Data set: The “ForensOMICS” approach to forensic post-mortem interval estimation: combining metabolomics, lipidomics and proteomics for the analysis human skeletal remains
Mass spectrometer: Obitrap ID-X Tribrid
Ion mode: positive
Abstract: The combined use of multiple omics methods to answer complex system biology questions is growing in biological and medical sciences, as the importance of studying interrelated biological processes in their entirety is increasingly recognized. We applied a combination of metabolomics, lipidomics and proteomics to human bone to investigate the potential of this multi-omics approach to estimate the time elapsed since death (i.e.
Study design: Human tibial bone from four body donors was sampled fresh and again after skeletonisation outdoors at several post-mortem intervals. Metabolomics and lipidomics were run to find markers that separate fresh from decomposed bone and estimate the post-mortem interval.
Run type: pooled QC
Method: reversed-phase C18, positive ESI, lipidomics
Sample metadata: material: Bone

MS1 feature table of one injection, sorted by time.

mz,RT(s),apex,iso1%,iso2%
626.5343,378,8.9e5,47,-
902.1251,378,7.5e5,58,-
533.7173,378,7.3e5,-,-
575.5025,378,6.1e5,49,-
923.6361,378,5.5e5,-,-
636.4452,378,4.9e5,-,-
368.3889,378,4.7e5,-,-
760.5774,378,4.5e5,-,-
702.4997,378,4.1e5,-,-
986.7610,378,4.1e5,65,-
644.5968,378,3.8e5,-,-
761.5459,378,3.6e5,-,-
717.5196,378,3.6e5,-,-
1053.7676,378,3.5e5,-,-
814.6375,379,9.3e5,-,-
979.7613,379,8.3e5,-,-
1022.7836,379,5.6e5,67,-
598.0850,379,4.8e5,-,-
1007.7926,379,4.4e5,-,-
782.6113,379,4.4e5,-,-
813.6623,379,3.8e5,-,-
918.7369,379,3.6e5,-,-
620.5310,379,3.6e5,-,-
984.7458,379,3.6e5,-,-
815.6415,381,5.5e5,-,-
835.6842,381,4.4e5,-,-
706.5366,381,2.0e6,-,-
619.5280,381,6.8e5,-,-
754.6177,381,6.7e5,-,-
601.5182,381,5.7e5,-,-
755.6209,381,5.7e5,-,-
631.4895,381,5.6e5,-,-
842.6676,381,5.0e5,-,-
651.1198,381,3.9e5,-,-
839.6774,381,3.7e5,-,-
660.5203,382,4.0e5,-,-
862.6223,383,2.0e6,37,-
707.5398,383,7.9e5,-,-
685.5637,383,4.4e5,-,-
943.7183,383,4.3e5,-,-
841.6564,383,4.0e5,-,-
868.6836,383,3.7e5,63,-
793.5432,384,6.9e5,-,-
726.0576,384,4.5e5,-,-
722.5465,385,1.2e6,73,-
371.2646,385,8.8e5,44,-
1076.8364,385,4.9e5,109,-
864.6264,385,4.4e5,-,-
623.5425,385,3.6e5,-,-
698.3512,385,7.4e5,-,-
787.5257,385,7.2e5,51,-
594.5080,385,6.9e5,47,-
708.8544,385,6.8e5,-,-
741.5292,385,5.4e5,48,-
708.8937,385,4.3e5,-,-
698.3131,385,4.2e5,-,-
1073.8296,385,3.7e5,104,-
636.7796,386,6.6e5,-,-
577.4818,386,4.5e5,-,-
721.5841,388,4.9e5,70,-
680.5813,388,1.7e6,50,-
760.1993,388,1.2e6,-,-
548.7269,388,1.1e6,-,-
668.4812,388,9.8e5,-,-
761.2002,388,9.5e5,-,-
652.5499,388,8.9e5,44,-
780.6329,388,8.7e5,-,-
622.5394,388,7.3e5,-,-
821.5683,388,7.3e5,-,-
797.6307,388,7.2e5,-,-
840.6523,388,6.4e5,-,-
526.3941,388,6.4e5,-,-
635.5237,388,4.9e5,-,-
657.5050,388,4.9e5,-,-
1096.7906,388,4.8e5,-,-
568.7343,388,4.7e5,-,-
763.1982,388,4.6e5,-,-
757.0381,388,4.6e5,-,-
788.2301,388,4.3e5,78,60
754.5336,388,3.6e5,-,-
1009.7401,388,3.6e5,-,-
763.6064,389,3.9e5,58,-
775.6293,390,1.2e6,57,-
762.1985,390,7.7e5,-,-
972.7679,391,6.4e5,-,-
724.5047,391,4.4e5,-,-
1141.8192,391,4.0e5,-,-
825.6620,392,1.8e6,-,-
796.6276,392,1.4e6,-,-
834.6800,392,7.0e5,-,-
789.6197,392,4.1e5,56,-
383.3310,392,4.1e5,-,-
581.5130,395,8.8e5,35,-
626.5706,396,1.1e6,40,-
700.2331,396,8.3e5,64,42
838.6739,396,8.2e5,-,-
956.7719,396,7.7e5,54,-
563.5025,396,6.4e5,-,-
835.6833,396,4.5e5,-,-
683.5999,396,3.7e5,-,-
806.6484,397,1.1e6,50,-
624.5183,397,6.3e5,35,-
583.4094,397,3.6e5,-,-
553.7244,397,4.7e5,-,-
778.6178,398,5.3e5,-,-
661.5268,399,5.1e5,-,-
607.4285,399,6.4e5,-,-
519.0420,399,5.3e5,-,-
780.5495,400,3.8e5,-,-
538.4458,401,4.4e5,38,-
566.4769,401,1.1e6,34,-
385.3467,401,3.8e5,-,-
599.4631,402,6.2e5,-,-
577.4817,402,4.4e5,40,-
563.7367,403,4.4e5,-,-
532.4694,405,8.5e5,30,-
988.7774,406,1.6e6,62,-
717.5898,406,1.5e6,44,-
1168.8478,406,1.2e6,52,21
965.7066,406,9.0e5,48,-
998.7831,406,8.9e5,-,-
794.6492,406,8.6e5,58,-
646.6125,406,8.4e5,38,-
672.4888,406,8.0e5,-,-
551.5502,406,7.4e5,36,-
820.5968,406,6.9e5,-,-
1140.8173,406,6.6e5,-,-
984.8003,406,5.5e5,-,-
866.0961,406,5.3e5,-,-
554.4619,406,4.6e5,-,-
887.6077,406,4.2e5,101,-
959.7221,406,3.9e5,-,-
928.7381,406,3.8e5,-,-
813.5717,406,1.9e6,101,-
579.4255,406,1.9e6,-,-
626.5709,406,1.7e6,40,-
850.6748,406,1.6e6,-,-
835.5841,406,1.6e6,48,-
790.5873,406,1.6e6,34,-
688.5196,406,1.5e6,-,-
660.4839,406,1.5e6,-,-
748.5357,406,1.4e6,-,-
992.7423,406,1.4e6,-,-
496.4207,406,1.4e6,-,-
535.3996,406,1.4e6,-,-
777.5428,406,1.4e6,89,-
857.5974,406,1.4e6,92,-
1124.8217,406,1.3e6,-,-
1036.7703,406,1.3e6,57,-
948.7168,406,1.2e6,62,-
904.6911,406,1.2e6,55,-
1080.7963,406,1.2e6,72,-
799.5567,406,1.1e6,89,-
422.3841,406,1.1e6,33,-
527.9040,406,1.1e6,-,-
540.4464,406,1.1e6,31,-
821.5691,406,9.9e5,-,-
540.4100,406,9.8e5,-,-
378.3581,406,9.8e5,-,-
986.7626,406,9.7e5,71,-
466.4101,406,9.7e5,-,-
816.6391,406,9.6e5,-,-
961.7486,406,9.2e5,-,-
879.6100,406,9.2e5,-,-
890.7058,406,8.4e5,48,-
970.7499,406,8.1e5,-,-
584.4359,406,8.0e5,50,-
483.3759,406,7.7e5,-,-
822.6812,406,7.4e5,60,-
832.6653,406,7.2e5,59,-
788.6081,406,7.2e5,-,-
756.5330,406,7.1e5,-,-
796.6642,406,7.0e5,54,-
901.6237,406,7.0e5,-,-
672.5255,406,7.0e5,-,-
940.7764,406,6.9e5,63,-
812.6588,406,6.9e5,54,-
651.4550,406,6.9e5,-,-
1096.7908,406,6.3e5,-,-
598.5395,406,6.2e5,-,-
1052.7649,406,6.2e5,-,-
1008.7379,406,6.1e5,79,-
811.6834,406,5.9e5,-,-
844.0834,406,5.7e5,-,-
854.6988,406,5.7e5,-,-
602.4419,406,5.6e5,-,-
964.7108,406,5.4e5,-,-
924.1387,406,5.3e5,-,-
568.4001,406,5.2e5,-,-
581.5132,406,5.2e5,54,-
576.4104,406,4.9e5,-,-
1022.8219,406,4.8e5,-,-
946.1515,406,4.6e5,-,-
684.5612,406,4.5e5,-,-
610.5758,406,4.4e5,-,-
578.4127,406,4.4e5,-,-
532.3845,406,4.2e5,-,-
640.5350,406,4.2e5,-,-
620.4368,406,4.1e5,-,-
921.6842,406,4.1e5,-,-
913.7494,406,4.1e5,-,-
768.6336,406,4.0e5,71,-
804.6346,406,4.0e5,62,-
436.3632,406,3.9e5,-,-
436.3995,406,3.9e5,-,-
815.0768,406,3.8e5,-,-
1002.7581,406,3.8e5,-,-
466.3736,406,3.8e5,-,-
868.6853,406,3.8e5,-,-
668.9830,406,3.6e5,-,-
922.7668,406,3.6e5,-,-
422.3479,406,3.6e5,-,-
629.5020,406,3.6e5,-,-
713.0091,406,3.6e5,-,-
690.9956,406,3.5e5,-,-
755.5303,409,1.9e6,80,-
689.9930,409,1.9e6,-,-
712.0059,409,1.8e6,-,-
652.4485,409,1.8e6,39,-
586.4377,409,1.5e6,46,-
799.6477,409,1.3e6,27,-
727.5718,409,1.1e6,68,-
971.7535,409,9.8e5,-,-
557.9143,409,9.7e5,-,-
700.5699,409,9.4e5,55,-
955.7617,409,8.9e5,-,-
533.7174,409,8.6e5,76,-
513.4186,409,8.6e5,-,-
994.8238,409,8.0e5,80,-
993.7458,409,7.2e5,-,-
843.5819,409,6.9e5,-,-
548.3930,409,6.6e5,-,-
604.4967,409,6.4e5,-,-
592.7532,409,6.2e5,83,-
607.3904,409,5.4e5,-,-
364.3421,409,5.3e5,-,-
528.4059,409,4.4e5,-,-
865.5948,409,4.4e5,-,-
583.0749,409,4.4e5,-,-
510.3998,409,4.3e5,-,-
559.4379,409,4.2e5,-,-
820.6659,409,4.0e5,-,-
960.7474,410,1.6e6,-,-
616.4575,410,1.2e6,46,-
452.3947,410,1.1e6,32,-
858.0992,410,1.1e6,62,-
563.0682,410,9.3e5,-,-
851.6774,410,9.1e5,-,-
734.5207,410,8.8e5,-,-
408.3685,410,8.8e5,-,-
716.5176,410,8.8e5,64,-
646.4683,410,8.6e5,40,-
968.8066,410,8.2e5,-,-
577.7434,410,8.2e5,-,-
788.6082,410,8.1e5,-,-
510.4361,410,8.1e5,-,-
803.5990,410,8.0e5,78,-
640.5870,410,7.6e5,31,-
902.1260,410,7.3e5,-,-
1125.8259,410,6.7e5,38,-
658.4742,410,5.8e5,-,-
878.7064,410,5.2e5,-,-
660.9856,410,4.9e5,-,-
651.1203,410,4.8e5,-,-
945.6503,410,4.7e5,-,-
880.6132,410,4.5e5,-,-
436.3632,410,4.3e5,-,-
480.3892,410,3.8e5,-,-
616.4890,410,3.8e5,-,-
585.4756,410,3.5e5,-,-
937.6718,411,3.6e5,-,-
922.6687,411,3.6e5,-,-
558.4849,412,9.5e5,38,-
622.1044,412,7.0e5,-,-
829.6149,412,6.4e5,-,-
866.0972,412,5.0e5,-,-
549.0618,412,4.6e5,-,-
558.4163,412,4.3e5,-,-
726.5864,412,3.7e5,-,-
698.5556,412,3.6e5,-,-
601.9406,413,1.4e6,-,-
505.3896,413,1.3e6,-,-
708.5108,413,1.0e6,55,-
466.4101,413,8.7e5,-,-
720.5530,413,7.2e5,48,-
727.0246,413,6.9e5,-,-
519.3767,413,6.4e5,-,-
932.7166,413,6.2e5,70,-
917.7233,413,6.1e5,-,-
768.5608,413,5.8e5,-,-
689.5235,413,5.7e5,-,-
749.0374,413,5.6e5,-,-
972.7605,413,5.5e5,-,-
464.3733,413,5.1e5,-,-
524.7084,413,5.1e5,-,-
612.4262,413,4.9e5,-,-
888.6911,413,4.6e5,-,-
740.6165,413,4.5e5,-,-
469.3607,413,4.5e5,-,-
651.4550,413,3.9e5,-,-
844.5852,413,3.8e5,-,-
598.4519,413,3.7e5,-,-
537.1655,414,1.5e6,-,-
534.3866,414,4.8e5,-,-
830.6185,415,4.1e5,-,-
538.1631,416,8.9e5,46,-
787.6041,416,5.3e5,-,-
739.5721,416,4.2e5,47,-
782.6490,416,1.3e6,47,-
491.3740,416,6.2e5,-,-
766.5739,416,5.5e5,-,-
710.5921,417,4.2e5,47,-
1026.3174,419,1.8e6,87,77
813.6199,419,4.2e5,-,-
590.5977,422,3.8e5,53,-
836.6953,423,1.8e6,46,-
608.5243,423,5.9e5,45,-
580.4928,423,5.6e5,43,-
624.5190,423,4.6e5,-,-
596.4877,423,4.0e5,-,-
731.6050,425,5.6e5,58,-
1010.8189,425,5.6e5,-,-
562.5186,426,1.7e6,33,-
592.4188,426,1.1e6,-,-
1008.8031,426,1.1e6,-,-
809.6680,426,1.1e6,-,-
505.8910,426,1.1e6,-,-
607.0942,426,9.2e5,-,-
834.6810,426,9.1e5,52,-
747.5666,426,8.1e5,-,-
923.6363,426,5.4e5,-,-
588.4987,426,4.8e5,-,-
594.9462,426,3.9e5,-,-
483.8782,426,3.9e5,-,-
422.3479,426,3.9e5,-,-
780.6338,426,1.0e6,-,-
544.5084,426,8.9e5,-,-
712.5717,426,5.1e5,-,-
718.5734,427,5.4e5,-,-
512.5033,428,8.7e5,38,-
703.5746,428,6.6e5,45,-
887.6577,428,4.5e5,-,-
610.4804,428,4.0e5,-,-
845.6464,428,3.9e5,-,-
555.4376,428,1.9e6,-,-
882.7003,428,1.8e6,56,-
981.7771,428,1.7e6,-,-
939.7655,428,1.7e6,-,-
822.6437,428,1.6e6,56,-
621.5423,428,1.5e6,49,-
806.6494,428,1.5e6,60,-
768.5910,428,1.4e6,50,-
867.7087,428,1.3e6,59,-
840.6898,428,1.3e6,53,-
983.7923,428,1.3e6,-,-
996.7677,428,1.2e6,68,-
782.6121,428,1.2e6,53,-
1013.8033,428,1.2e6,41,-
584.5007,428,1.2e6,41,-
895.7390,428,1.2e6,-,-
670.5247,428,1.2e6,40,-
994.7518,428,1.2e6,-,-
970.7497,428,1.1e6,69,-
611.4638,428,1.0e6,43,-
799.6470,428,9.0e5,50,-
998.7813,428,8.9e5,-,-
578.5131,428,8.7e5,42,-
827.6777,428,8.4e5,-,-
846.3087,428,8.0e5,68,67
606.5086,428,7.9e5,-,-
839.6780,428,7.6e5,-,-
958.7315,428,7.4e5,-,-
942.7378,428,7.2e5,-,-
977.7427,428,7.0e5,-,-
534.4855,428,6.5e5,-,-
785.6312,428,6.3e5,-,-
675.4795,428,6.3e5,-,-
932.7165,428,5.7e5,-,-
928.7379,428,5.7e5,-,-
750.5867,428,5.7e5,48,-
1022.7820,428,5.6e5,-,-
570.4196,428,5.5e5,-,-
913.7489,428,5.4e5,-,-
558.4851,428,5.2e5,-,-
856.6836,428,4.9e5,-,-
1002.7585,428,4.8e5,74,-
698.5545,428,4.8e5,-,-
469.4980,428,4.6e5,-,-
438.3425,428,4.4e5,-,-
1020.7670,428,4.4e5,-,-
787.5684,428,4.2e5,-,-
797.6672,428,4.2e5,-,-
984.7398,428,4.2e5,-,-
831.5937,428,4.1e5,-,-
842.6682,428,4.1e5,-,-
950.7252,429,9.3e5,-,-
1024.7971,429,4.4e5,-,-
541.4137,429,3.8e5,-,-
1010.7489,429,3.7e5,-,-
1018.7553,429,3.6e5,-,-
